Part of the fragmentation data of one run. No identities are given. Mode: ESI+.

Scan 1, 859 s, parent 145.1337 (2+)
<5% | 85.997,107.871,75.371,121.966,78.711,82.220,86.031,77.939,72.322,78.663,104.059,90.077,82.196,72.265,75.412,78.686,86.011,78.693,57.034,72.304,78.745,78.659,77.779,121.776
5-20% | 86.061
>20% | 128.107,72.082,145.134

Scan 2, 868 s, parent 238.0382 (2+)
5-20% | 58.996,203.002,174.024,74.991,156.012,114.002,86.007,99.009,85.012,78.700,86.991,154.208,78.835,94.565,107.860,58.926,86.198,78.859,132.012
>20% | 221.012,238.037,202.017,148.991,102.986,192.033,120.996,73.030,184.008

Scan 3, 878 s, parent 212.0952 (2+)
<5% | 58.066,72.082,123.011,90.092,195.112,88.076,59.050,70.066,168.069
>20% | 212.095

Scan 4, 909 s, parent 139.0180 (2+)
5-20% | 74.722,54.123,78.078,71.703,68.750,78.009,77.956,132.498,74.692,78.084,78.026,89.278
>20% | 56.966,58.932,78.004,121.778,85.329,107.871,78.000,81.494,71.638,78.014,85.252,77.940,78.053,89.350,85.268,78.098

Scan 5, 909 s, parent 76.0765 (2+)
5-20% | 76.076
>20% | 58.066

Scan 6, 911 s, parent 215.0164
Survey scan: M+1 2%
<5% | 78.962,67.069,154.116,78.934,60.034
5-20% | 107.875,132.128,154.133,159.053,121.963
>20% | 215.016

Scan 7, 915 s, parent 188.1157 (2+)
5-20% | 169.097,60.082,58.066,56.051,78.063,300.365,142.602,77.942,59.074,114.590,159.063,179.603,100.076,84.082,156.600
>20% | 165.113,84.045,188.115,102.055,133.597,183.149,156.108,246.181,228.171,130.050,117.102,179.110,100.592

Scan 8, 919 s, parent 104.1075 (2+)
<5% | 58.066,87.045,59.074,86.061
>20% | 104.108,60.082

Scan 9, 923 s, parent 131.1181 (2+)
<5% | 78.142,86.358,93.659,78.100,96.219,78.095,74.807,74.799,103.258,134.878,81.596,89.378,81.610,98.329,78.087,107.870
5-20% | 72.045
>20% | 114.092,72.082,131.118

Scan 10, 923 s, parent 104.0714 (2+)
<5% | 59.074,87.045
5-20% | 58.066
>20% | 60.082

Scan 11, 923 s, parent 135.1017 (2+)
5-20% | 85.053,131.468,81.162,107.944,77.747,141.515,77.537,74.336
>20% | 73.066,86.361

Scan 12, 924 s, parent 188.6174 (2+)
5-20% | 78.401,179.611,75.101,156.610,85.691,152.943,183.150,86.356,184.153,85.048,247.184,89.730,228.171,56.050,85.666,130.051,117.103,85.697,78.379,71.991,131.053,131.124,127.976
>20% | 165.615,188.617,84.045,134.099,102.056

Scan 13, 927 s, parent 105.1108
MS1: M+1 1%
<5% | 59.069,58.066
5-20% | 61.085,60.082
>20% | 105.111

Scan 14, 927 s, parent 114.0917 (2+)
<5% | 96.081,72.045,107.875,88.729,93.004,84.715,84.748,60.045,84.731,81.086,119.816,71.178,54.125,77.535,84.743,74.389,55.055,77.714,77.510,102.528,86.359,65.636,77.516,74.231
5-20% | 79.055,72.082,69.071
>20% | 114.092

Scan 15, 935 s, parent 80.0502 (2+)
<5% | 53.039
>20% | 80.050

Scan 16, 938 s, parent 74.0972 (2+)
<5% | 56.050,85.508,93.804,85.416,86.361,77.940,81.732,71.813,78.129,78.153,81.595,81.716,78.262,69.393,78.202,78.176,71.808,61.125,78.186,89.649,66.172,68.970,58.934
>20% | 74.097

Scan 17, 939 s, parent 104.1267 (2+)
<5% | 59.074
5-20% | 58.066
>20% | 60.082

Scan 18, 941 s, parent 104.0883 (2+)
<5% | 59.074
5-20% | 58.066
>20% | 60.082

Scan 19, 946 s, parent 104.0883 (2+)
<5% | 59.074
5-20% | 58.066
>20% | 60.082

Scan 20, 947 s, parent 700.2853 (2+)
<5% | 69.034,81.035,73.029,708.262,300.311
5-20% | 537.198,126.055,75.045,683.256,186.076,84.045,456.171,144.066,529.203,57.035,97.029,85.029,98.061
>20% | 138.055,204.087,366.140,610.226,168.066,96.045,512.198

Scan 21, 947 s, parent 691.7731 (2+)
<5% | 97.029,61.029,300.373,854.311,81.034,73.029
5-20% | 126.055,456.172,186.076,529.202,84.045,144.066,57.034,69.034,708.262,683.257,98.061,85.029
>20% | 138.055,204.087,366.140,168.066,610.227,96.045,512.198,537.199,75.045

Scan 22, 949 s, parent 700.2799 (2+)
<5% | 69.034,85.029,300.311,708.259,109.029,854.312,602.228,73.029,81.034
5-20% | 186.076,126.055,84.045,456.171,144.066,529.201,57.034,97.029,98.061
>20% | 138.055,204.087,366.140,610.227,168.066,512.198,96.045,537.197,75.045,683.255

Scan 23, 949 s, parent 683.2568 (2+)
<5% | 708.253,375.146,300.371,73.029,81.034,854.320,61.029,91.040
5-20% | 610.227,126.055,186.076,84.045,529.201,57.034,144.066,85.029,98.061,69.034,97.029
>20% | 138.055,204.087,366.140,168.066,96.045,537.198,75.045,456.171,512.198

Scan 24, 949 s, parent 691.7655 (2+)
<5% | 708.261,73.029,854.314,109.029,520.195,528.192
5-20% | 186.076,126.055,456.172,529.199,84.045,144.066,57.034,98.061,85.029,683.255,69.034,97.029
>20% | 138.055,204.087,366.140,168.066,610.227,537.197,96.045,512.197,75.045

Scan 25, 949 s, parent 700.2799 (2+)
<5% | 85.029,854.311,708.255,81.034,61.029,109.029,528.193
5-20% | 75.045,126.055,186.076,84.045,529.199,144.066,456.170,98.061,57.034,97.029,69.034
>20% | 138.055,204.087,366.140,610.227,168.066,512.198,96.045,537.199,683.256

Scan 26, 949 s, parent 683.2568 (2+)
<5% | 69.034,97.029,85.029,708.254,73.029,375.144,81.034,109.029,854.312,61.029,528.192
5-20% | 610.226,456.171,186.076,126.055,84.045,144.066,529.200,57.034,98.061
>20% | 138.055,204.087,366.139,168.066,96.045,537.198,75.045,512.197

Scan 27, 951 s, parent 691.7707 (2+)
<5% | 69.034,528.194,73.029,854.312,109.029,447.166,81.034
5-20% | 186.076,456.172,126.055,529.201,84.045,683.256,144.066,57.034,97.029,98.060,85.029,708.260
>20% | 138.055,366.140,204.087,168.066,537.198,512.198,96.045,610.226,75.045

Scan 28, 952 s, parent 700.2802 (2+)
<5% | 708.255,854.312,73.029,601.218,163.060
5-20% | 126.055,683.256,186.076,84.045,144.066,456.173,529.201,57.034,85.029,97.029,98.060,69.034
>20% | 138.055,204.087,366.139,610.227,168.066,96.045,537.198,512.198,75.045

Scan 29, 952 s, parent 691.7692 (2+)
<5% | 97.029,708.259,73.029,81.034,854.314,61.029,145.050
5-20% | 456.172,186.076,126.055,84.045,529.202,144.066,683.255,57.034,98.061,69.034,85.029
>20% | 138.055,204.087,366.140,168.066,537.198,610.227,96.045,512.198,75.045

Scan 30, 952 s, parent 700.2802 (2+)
<5% | 61.029,708.261,854.312,73.029
5-20% | 186.076,126.055,683.257,144.066,84.045,529.201,97.029,57.034,456.171,69.034,98.061,85.029
>20% | 138.055,204.087,366.140,168.066,610.227,96.045,512.197,537.198,75.045

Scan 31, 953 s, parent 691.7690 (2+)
<5% | 854.313,708.255,73.029,61.029,81.034,300.310,91.040
5-20% | 126.055,186.076,456.172,529.199,144.065,84.045,57.034,683.259,85.029,69.034,97.029,98.061
>20% | 138.055,204.087,366.139,168.066,610.227,537.198,96.045,512.198,75.045

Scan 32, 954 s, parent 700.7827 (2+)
5-20% | 367.143,513.203,139.059,126.055,186.077,205.090,84.045,144.066,456.675,529.702,69.034,97.029,537.199,85.029,98.061,610.228,169.069,57.035
>20% | 138.055,204.087,366.140,610.729,168.066,96.045,537.700,75.045,512.199,683.759

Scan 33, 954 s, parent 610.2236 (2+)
<5% | 61.029,69.034,300.372,81.035,528.191,91.040
5-20% | 537.198,75.045,186.076,126.055,84.045,144.066,512.200,375.145,708.257,97.029,98.061,85.029,57.034,447.165
>20% | 138.055,366.140,204.087,168.066,96.045,456.171

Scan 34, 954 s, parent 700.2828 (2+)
<5% | 708.255,854.314,61.029,528.192,73.029,81.034,447.163
5-20% | 126.055,683.254,186.076,84.045,529.201,456.171,144.066,98.061,57.034,85.029,97.029,69.034
>20% | 138.055,204.087,366.140,610.227,168.066,512.198,96.045,537.198,75.045

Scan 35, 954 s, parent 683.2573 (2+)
<5% | 300.369,73.029,81.034,528.191,61.029,91.039,375.146
5-20% | 126.055,610.226,186.077,529.201,84.045,144.066,57.034,85.029,98.061,69.034,97.029,708.257
>20% | 138.055,366.140,204.087,168.066,96.045,537.198,75.045,512.199,456.171

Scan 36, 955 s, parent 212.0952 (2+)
<5% | 58.066,72.082,123.011,90.092,88.076,59.050,168.069
>20% | 212.095

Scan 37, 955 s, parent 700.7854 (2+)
<5% | 69.034,98.061
5-20% | 126.056,186.076,683.758,513.201,139.059,84.045,205.090,144.066,529.703,610.232,537.196,85.029,57.034,169.069,97.029,601.720
>20% | 138.055,204.087,366.140,610.729,168.066,96.045,75.045,512.197,537.701,367.143

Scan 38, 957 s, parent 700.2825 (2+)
<5% | 69.034,528.194,73.029,61.029,81.035,520.198,300.372
5-20% | 75.045,126.055,186.076,683.255,144.066,84.045,456.171,529.203,85.029,57.034,98.061,854.312,97.029
>20% | 138.055,204.087,366.140,610.228,168.066,96.045,512.198,537.199

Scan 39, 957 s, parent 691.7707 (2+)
<5% | 97.029,69.034,708.260,61.030,447.163,528.192,109.029,73.029,81.034
5-20% | 186.076,126.055,84.045,456.171,529.202,683.253,144.065,98.060,85.029,57.034
>20% | 138.055,204.087,366.139,168.066,96.045,610.227,512.198,537.198,75.045

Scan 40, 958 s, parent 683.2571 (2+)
<5% | 708.262,528.194,375.148,61.029,73.029,300.370,91.040,83.050
5-20% | 610.228,186.076,126.055,84.045,144.066,529.200,85.029,57.034,98.061,69.034,97.029
>20% | 138.055,204.087,366.140,168.066,96.045,537.199,512.198,456.172,75.045

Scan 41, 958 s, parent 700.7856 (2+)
<5% | 61.030
5-20% | 683.758,186.076,139.059,126.055,513.201,84.045,144.066,205.090,169.069,529.704,57.034,85.029,610.225,69.034,98.061,109.029,97.029
>20% | 138.055,204.087,366.140,610.728,168.066,96.045,75.045,537.701,512.199,367.143

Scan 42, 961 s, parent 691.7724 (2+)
<5% | 447.166,61.029,520.197,73.029,163.060
5-20% | 126.055,186.076,84.045,456.171,144.066,85.029,57.034,97.029,529.201,98.061,708.258,683.257,69.034,528.195
>20% | 138.055,366.140,204.087,168.066,96.045,610.227,537.198,512.198,75.045

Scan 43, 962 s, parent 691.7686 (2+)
<5% | 520.193,528.189,708.252,601.222
5-20% | 126.055,186.076,456.171,84.045,144.066,529.203,683.261,85.029,69.034,98.061,57.034,447.164,97.029
>20% | 138.055,204.087,366.140,168.066,96.045,512.197,537.198,610.228,75.045

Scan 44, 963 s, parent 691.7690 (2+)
<5% | 98.061,601.220,69.035,708.256,520.198,658.257
5-20% | 126.055,186.076,456.170,84.045,144.066,529.200,85.029,528.195,57.034,683.258,97.029,447.166
>20% | 138.055,204.087,366.140,168.066,96.045,512.198,537.198,610.227,75.045

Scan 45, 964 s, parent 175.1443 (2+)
<5% | 56.050
5-20% | 130.123,67.055
>20% | 84.082,175.144,130.087

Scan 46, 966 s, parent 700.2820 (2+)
5-20% | 126.055,186.076,683.254,84.045,528.192,85.029,144.066,529.201,601.226,57.034,343.122,447.167,98.061,97.029,520.196,456.171,163.060,69.034,674.253
>20% | 138.055,366.140,204.087,168.066,610.227,96.045,512.199,75.045,537.199

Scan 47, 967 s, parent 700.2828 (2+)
<5% | 61.029
5-20% | 186.076,126.055,144.066,683.256,84.045,528.192,85.029,447.165,520.195,57.034,601.218,97.029,98.061,343.123,529.200,163.060,674.249,69.034
>20% | 138.055,366.139,204.087,168.066,610.227,96.045,512.198,75.045,537.198

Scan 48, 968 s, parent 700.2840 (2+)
5-20% | 126.055,186.076,683.254,84.045,85.029,144.065,447.166,528.191,520.195,57.034,97.029,163.060,601.222,456.172,98.060,529.202,145.049,69.034,343.122
>20% | 138.055,366.140,204.087,168.066,96.045,610.227,75.045,512.198,537.198

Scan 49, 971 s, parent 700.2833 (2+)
5-20% | 537.197,126.055,186.076,84.045,144.066,85.029,528.189,601.221,683.257,163.060,57.034,529.202,61.029,98.061,69.035,520.197,447.166,674.254,343.124,325.113
>20% | 138.055,204.087,366.140,168.066,96.045,75.045,610.227,512.197

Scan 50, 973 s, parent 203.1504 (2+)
<5% | 86.355,78.756,75.442,86.083,77.938,154.179,121.780,107.872,77.788,90.132,86.076,75.436,184.472,72.082,90.095,154.165,90.149,99.136,82.294
5-20% | 133.098,88.088,115.087,158.130
>20% | 203.150,70.066,116.071,172.108,71.061

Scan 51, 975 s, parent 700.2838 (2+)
5-20% | 126.055,186.076,84.045,528.193,144.066,683.251,85.029,447.169,601.224,57.034,98.061,163.060,520.195,97.029,343.123,325.113,674.254,529.201,145.050
>20% | 138.055,204.087,366.139,168.066,610.227,96.045,512.198,75.045,537.198

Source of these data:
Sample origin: Homo sapiens
Instrument: Thermo Q Exactive HF hybrid Orbitrap
This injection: clinical group: peanut allergic; time: infancy; material: feces; chromatography: HILIC; SeQuant ZIC-pHILIC (150 x 2.1 mm,5um); allergic infant: Allergic infant
Data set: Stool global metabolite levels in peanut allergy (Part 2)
